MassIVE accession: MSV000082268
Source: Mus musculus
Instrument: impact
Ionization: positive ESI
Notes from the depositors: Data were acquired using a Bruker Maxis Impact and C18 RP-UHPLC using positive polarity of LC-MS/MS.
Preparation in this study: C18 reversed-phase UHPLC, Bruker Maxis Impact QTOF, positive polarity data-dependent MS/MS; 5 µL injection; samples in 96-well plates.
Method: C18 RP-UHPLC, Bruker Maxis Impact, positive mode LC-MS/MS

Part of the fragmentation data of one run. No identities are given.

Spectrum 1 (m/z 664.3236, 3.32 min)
[129.102,23]
[173.128,100]
[201.123,28]
[226.155,37]
[245.077,19]
[328.115,18]
[346.123,16]
[355.197,17]
[520.276,56]
[521.281,23]

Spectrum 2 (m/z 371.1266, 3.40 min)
[106.068,2]
[120.080,3]
[126.093,2]
[148.075,45]
[149.081,6]
[166.086,100]
[167.089,11]
[186.023,2]
[228.034,9]
[273.159,3]

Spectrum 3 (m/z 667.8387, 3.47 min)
[132.101,28]
[155.081,70]
[186.087,29]
[203.138,24]
[226.118,54]
[257.124,19]
[357.213,100]
[358.215,21]
[494.245,22]
[522.241,31]

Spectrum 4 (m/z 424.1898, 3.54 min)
[120.080,1]
[121.087,1]
[124.076,15]
[138.093,3]
[180.101,100]
[181.104,8]
[212.073,1]
[245.068,1]
[303.171,16]
[304.174,2]

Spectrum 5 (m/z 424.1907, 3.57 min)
[124.075,15]
[125.078,2]
[143.116,2]
[180.101,100]
[181.105,14]
[303.170,17]

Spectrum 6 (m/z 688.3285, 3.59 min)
[173.128,100]
[201.123,35]
[462.204,71]
[463.208,76]
[464.215,54]
[560.170,65]
[561.177,40]
[562.174,23]
[587.285,72]
[588.289,51]

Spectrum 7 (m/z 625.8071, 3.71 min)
[246.123,5]
[283.178,4]
[393.969,5]
[477.988,6]
[478.995,4]
[540.007,9]
[541.008,9]
[622.028,53]
[623.033,100]
[624.031,20]

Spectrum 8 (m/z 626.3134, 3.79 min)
[120.080,3]
[477.989,3]
[478.993,3]
[540.003,3]
[541.010,12]
[542.011,2]
[559.020,4]
[622.030,6]
[623.032,100]
[624.034,24]

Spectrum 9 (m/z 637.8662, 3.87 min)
[199.179,11]
[227.176,19]
[326.242,12]
[522.244,12]
[524.240,17]
[536.234,99]
[537.239,100]
[538.236,39]
[542.251,28]
[555.252,12]

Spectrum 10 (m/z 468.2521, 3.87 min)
[285.158,18]
[286.170,5]
[343.162,14]
[344.173,100]
[345.174,16]
[346.179,4]

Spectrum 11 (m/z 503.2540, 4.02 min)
[138.093,10]
[254.116,10]
[272.127,61]
[273.131,13]
[323.238,9]
[366.174,17]
[379.131,100]
[380.133,18]
[381.132,8]
[448.262,9]

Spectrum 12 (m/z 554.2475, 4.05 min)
[120.082,3]
[229.154,8]
[277.121,4]
[518.227,8]
[536.230,31]
[537.246,9]
[554.245,100]

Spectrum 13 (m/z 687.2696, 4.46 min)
[180.101,39]
[181.105,6]
[299.139,100]
[300.142,18]
[303.170,36]
[304.173,8]
[397.106,23]
[398.110,7]
[464.218,14]
[589.304,6]

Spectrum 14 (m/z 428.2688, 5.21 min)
[147.118,10]
[161.132,9]
[213.164,17]
[245.155,9]
[337.251,9]
[355.263,100]
[356.268,17]
[357.269,6]
[373.272,14]
[411.220,9]

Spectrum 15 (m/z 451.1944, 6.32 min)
[175.115,5]
[257.247,7]
[282.281,7]
[313.273,100]
[314.276,10]
[369.139,7]
[383.103,5]
[405.161,17]
[421.137,5]
[423.172,14]

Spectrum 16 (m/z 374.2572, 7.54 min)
[112.027,15]
[131.001,39]
[149.012,42]
[167.023,22]
[206.124,9]
[223.049,11]
[319.195,23]
[337.204,100]
[338.207,21]
[355.215,10]

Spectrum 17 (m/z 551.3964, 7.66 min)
[131.000,18]
[149.011,19]
[197.119,41]
[206.124,26]
[243.143,16]
[319.196,23]
[337.205,77]
[338.209,17]
[374.257,100]
[374.760,58]

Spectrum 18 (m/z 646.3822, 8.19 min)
[161.059,24]
[175.111,7]
[177.090,4]
[217.122,100]
[218.125,15]
[261.148,53]
[262.151,9]
[325.216,96]
[326.219,22]
[367.227,5]

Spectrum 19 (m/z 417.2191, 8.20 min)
[98.977,3]
[116.984,5]
[134.996,2]
[175.113,2]
[309.183,2]
[325.216,100]
[326.220,26]
[327.224,3]
[399.182,2]
[415.218,2]
